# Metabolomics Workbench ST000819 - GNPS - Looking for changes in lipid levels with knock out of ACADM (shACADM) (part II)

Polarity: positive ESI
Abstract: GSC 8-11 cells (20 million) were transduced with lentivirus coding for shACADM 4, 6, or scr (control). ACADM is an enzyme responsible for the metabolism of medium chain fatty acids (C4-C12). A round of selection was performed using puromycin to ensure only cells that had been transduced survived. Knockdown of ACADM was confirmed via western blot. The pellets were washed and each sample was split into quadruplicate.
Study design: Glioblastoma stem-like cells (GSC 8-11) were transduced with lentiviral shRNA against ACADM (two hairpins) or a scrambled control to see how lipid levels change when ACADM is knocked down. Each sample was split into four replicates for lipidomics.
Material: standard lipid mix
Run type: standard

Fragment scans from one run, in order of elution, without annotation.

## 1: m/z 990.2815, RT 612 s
990.2781 100
371.0991 25
355.0686 24
445.1186 13
429.0874 13
281.0496 8
372.1014 8
341.0169 8
356.0690 7
446.1202 5
430.0886 5
503.1065 4
297.0822 3
357.0671 3

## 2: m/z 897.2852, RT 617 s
897.2900 100
593.8356 11
594.8418 11
592.8304 10
595.8489 8
608.8580 7
609.8646 7
610.8701 6
596.8553 5
611.8787 3
612.8818 2
597.8647 2
591.8257 1
613.8920 1

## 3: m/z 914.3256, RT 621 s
914.3207 100
610.8701 45
609.8632 44
611.8757 37
612.8826 24
613.8884 13
608.8579 5
614.8929 2

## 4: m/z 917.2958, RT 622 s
612.8800 100
613.8860 74
611.8757 28
614.8925 21
610.8920 3
914.3989 3

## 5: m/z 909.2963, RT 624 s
909.2912 100
605.8395 14
606.8447 13
607.8506 12
604.8286 11
608.8591 11
609.8625 8
610.8685 6
611.8736 4
612.8803 2
603.8323 1

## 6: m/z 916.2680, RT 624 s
611.8744 100
612.8812 95
613.8878 59
610.8701 21
614.8918 10

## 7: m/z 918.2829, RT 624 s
613.8875 100
614.8950 42
612.8821 32
611.8872 4
615.8952 3

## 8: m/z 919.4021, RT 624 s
614.8898 100
613.8866 77
615.8972 18
612.8832 11

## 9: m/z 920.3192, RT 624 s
920.3258 100
615.8940 32
614.8909 28
613.8881 12
616.8977 2

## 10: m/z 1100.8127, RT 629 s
1100.8043 100
371.0992 20
355.0678 17
445.1175 12
429.0865 11
281.0496 5
341.0159 5
372.0998 4
356.0681 4
503.1055 3
446.1181 3
430.0877 2
266.9978 2
297.0813 2

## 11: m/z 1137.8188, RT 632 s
1137.8140 100
371.0998 22
355.0687 19
445.1176 14
429.0857 12
281.0501 6
341.0169 6
372.1001 4
356.0680 4
503.1036 3
446.1189 3
430.0877 3
519.1353 2
266.9973 2

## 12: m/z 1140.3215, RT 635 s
1140.3085 100
371.0998 11
355.0674 10
372.1008 6
445.1175 6
429.0871 5
357.0665 5
373.0977 5
356.0683 4
447.1175 4
446.1166 4
430.0848 3
341.0152 3
431.0838 3

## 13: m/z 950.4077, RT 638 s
950.4039 100
645.9461 44
613.8901 24
644.9388 5
646.9500 4
614.8932 2
612.8848 2

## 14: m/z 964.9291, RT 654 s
116.1432 100
947.8035 24
929.7687 23
947.7340 19
102.1293 9
947.8849 9
871.7709 8
116.1050 7
929.8043 6
694.4508 5
116.0810 4
902.7199 4
655.4714 4

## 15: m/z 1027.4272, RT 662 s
1027.4193 100
634.9316 87
760.0134 13
633.9235 12
635.9377 10
902.3398 4

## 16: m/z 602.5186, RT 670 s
602.5141 100
88.1132 43

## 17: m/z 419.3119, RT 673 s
419.3146 100
149.0230 58
275.1645 13
71.0872 10
293.1726 10
127.1487 10
88.1131 7
85.1020 6
384.3168 4
57.0736 4
167.0321 3
358.9440 3
358.9636 2
359.0441 2

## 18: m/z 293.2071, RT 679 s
293.2080 100
102.1284 30
172.9864 14
88.1133 12
275.2022 6
233.0393 5
237.1107 4
233.0755 3
258.1378 2
210.1572 2
149.0216 2
113.9508 2
209.1184 2
256.9632 1

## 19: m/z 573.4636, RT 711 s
573.4622 100
59.0639 19
513.1780 1
538.4885 1
88.1119 1
556.4130 1
513.2244 1

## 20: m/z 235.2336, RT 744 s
118.1227 100
179.1062 46
235.2370 32
86.0974 17
57.0733 14
218.1079 9
217.1935 5
101.1202 5
158.0095 4
98.9765 4

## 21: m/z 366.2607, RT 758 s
279.0918 100
88.1129 66
366.2617 17
201.0456 10
331.2547 4

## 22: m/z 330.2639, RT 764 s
149.0228 100
313.1420 93
91.0554 65
205.0854 40
295.2260 26
330.2627 18
313.2355 18
277.2156 13
88.1135 10
239.0703 6
102.1284 5
253.2139 3
257.2476 3

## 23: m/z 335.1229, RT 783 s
335.1243 100
88.1133 15
149.0233 7
256.9645 5
116.1437 3
317.2075 1
290.8947 1
275.1252 1
274.9840 1
205.9152 1
274.9434 1
275.0656 1
317.0076 1
133.9810 1

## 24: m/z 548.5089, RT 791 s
548.5020 100
475.4126 93
419.3502 75
149.0589 34
167.0695 18
531.4745 15
107.0492 13
531.4084 6
163.1100 4
205.1215 3
88.1130 3

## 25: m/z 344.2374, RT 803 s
327.0771 100
327.2013 26
327.0078 23
98.9845 9
250.9992 8
174.9901 7
88.1133 7
215.0246 5
133.0861 4
309.2032 3

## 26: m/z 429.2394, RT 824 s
429.2377 100
383.3289 10
88.1134 8
309.1731 4
102.1285 4
371.1626 3
165.0922 2
341.0154 2
103.1318 2
89.1160 2
59.0656 2
295.1873 2
116.1453 1
368.9735 1

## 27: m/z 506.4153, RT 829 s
116.1435 100
506.4207 60
88.1130 31

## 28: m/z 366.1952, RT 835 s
279.0930 100
88.1135 50
366.1971 30
201.0463 10
331.2548 3

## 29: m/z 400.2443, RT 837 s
88.1131 100
400.2492 61
383.2772 12
271.1525 8
102.1275 5
74.0979 3
383.2272 3
132.1364 3

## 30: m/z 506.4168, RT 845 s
116.1437 100
506.4175 61
88.1132 35
102.1270 4
471.2278 3

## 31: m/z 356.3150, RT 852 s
88.1132 100
356.3130 76
102.1279 21
339.2042 16
227.1280 15
339.3249 9
249.1856 8
339.2491 7
339.2804 7
321.2756 5
161.0972 5
253.1422 5
260.9338 4
59.0633 4

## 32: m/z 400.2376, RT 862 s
88.1131 100
383.2788 11
271.1528 7
102.1282 5
383.2250 4
74.0975 4
132.1376 3

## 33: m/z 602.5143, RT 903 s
602.5139 100
88.1133 43
212.1171 2

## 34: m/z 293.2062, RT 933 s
293.2084 100
102.1285 50
88.1134 17
172.9882 11
237.1105 5
275.2009 5
233.0411 5
233.0691 4
210.1595 3
256.9629 3
113.9521 2
149.0211 2
173.9851 2
265.2261 2

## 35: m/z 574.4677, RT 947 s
574.4672 100
59.0633 14
413.2654 2
88.1141 2
539.4177 1
60.0632 1

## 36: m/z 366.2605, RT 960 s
279.0923 100
88.1130 63
366.2615 19
201.0452 9
331.2548 4

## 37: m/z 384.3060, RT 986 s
88.1133 100
367.2700 19
102.1285 12
255.1225 10
367.3564 8
116.1439 6
193.0857 4
367.3181 4
323.9729 3
297.2289 3
367.2087 3
311.1863 3
74.0987 3

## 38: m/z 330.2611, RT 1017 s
149.0228 100
313.1430 97
91.0553 66
205.0851 39
330.2615 29
295.2255 23
313.2367 19
277.2157 12
88.1133 10
239.0695 6
313.2027 4
102.1279 4
257.2452 3

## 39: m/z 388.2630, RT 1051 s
371.3143 100
371.2272 95
129.0542 51
259.1900 18
88.1132 17
147.0646 16
241.1806 15
111.0443 15
133.0852 12
89.0610 10
177.1109 8
101.0610 7
353.2665 7
102.1288 5

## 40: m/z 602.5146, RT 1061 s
602.5154 100
88.1132 44
212.1145 2

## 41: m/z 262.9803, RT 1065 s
132.1380 100
262.9810 39
143.0550 18
104.9927 15
86.0976 15
101.0089 12
203.1117 12
203.0759 11
143.0186 9
82.9989 7

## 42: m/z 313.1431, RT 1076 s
149.0230 100
91.0556 73
313.1407 62
205.0860 31
296.2263 21
278.2201 12
59.0634 10
296.1938 4
239.0663 3

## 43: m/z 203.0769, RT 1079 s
143.0548 100
82.9990 86
101.0087 84
143.0178 26
186.1118 22
203.0758 18
168.1000 14
151.0733 12
123.0804 12
161.0645 9
185.0872 9
173.1078 8
161.0940 7
125.0264 6

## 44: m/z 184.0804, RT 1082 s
82.9999 100
101.0085 80
124.0239 80
143.0543 56
101.1056 23
184.0770 18
93.0687 17
143.0179 16
84.0824 14
161.0601 9
59.0644 8
88.1195 6
82.0689 6
166.0953 4

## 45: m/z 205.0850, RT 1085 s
145.0525 100
84.9973 62
170.0836 55
145.0106 48
103.0075 40
186.9931 36
169.9617 34
142.0908 34
124.0821 33
188.0860 26
170.1095 22
118.0857 20
188.1006 20
163.0220 19

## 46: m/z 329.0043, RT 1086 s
329.0021 100
98.9836 79
174.9932 38
252.9970 25
251.0009 25
176.9898 22
312.2264 18
294.2110 11
294.2200 11
59.0629 10
312.1831 9
181.0466 8
88.1107 7
276.2054 6

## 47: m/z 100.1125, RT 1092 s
100.1141 100
55.0585 73
83.0877 71
58.0708 6
59.0657 4
53.0436 3
55.9927 3

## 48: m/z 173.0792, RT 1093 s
173.0778 100
113.9494 19
154.9768 16
155.0635 7
131.0800 6
112.9225 6
154.9308 5
155.1024 5
79.0556 4
81.0696 3
109.0999 3
67.0556 3
114.0904 3
71.9419 2

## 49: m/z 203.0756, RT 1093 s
143.0544 100
82.9994 95
101.0096 87
143.0184 33
203.0746 24
186.1093 20
151.0732 12
123.0800 11
185.0816 11
168.1015 10
161.9681 7
102.9646 7
102.0911 7
161.0957 6

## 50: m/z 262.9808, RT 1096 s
143.0550 100
101.0092 65
203.0748 59
203.1125 58
143.0184 54
262.9816 52
82.9994 39
104.9937 21
132.1369 18
161.0652 12
180.9804 10
203.0395 8
161.0282 6
101.9748 5

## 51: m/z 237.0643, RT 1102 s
98.9757 100
158.9955 50
159.0323 37
219.0530 19
219.0905 7
219.0163 7
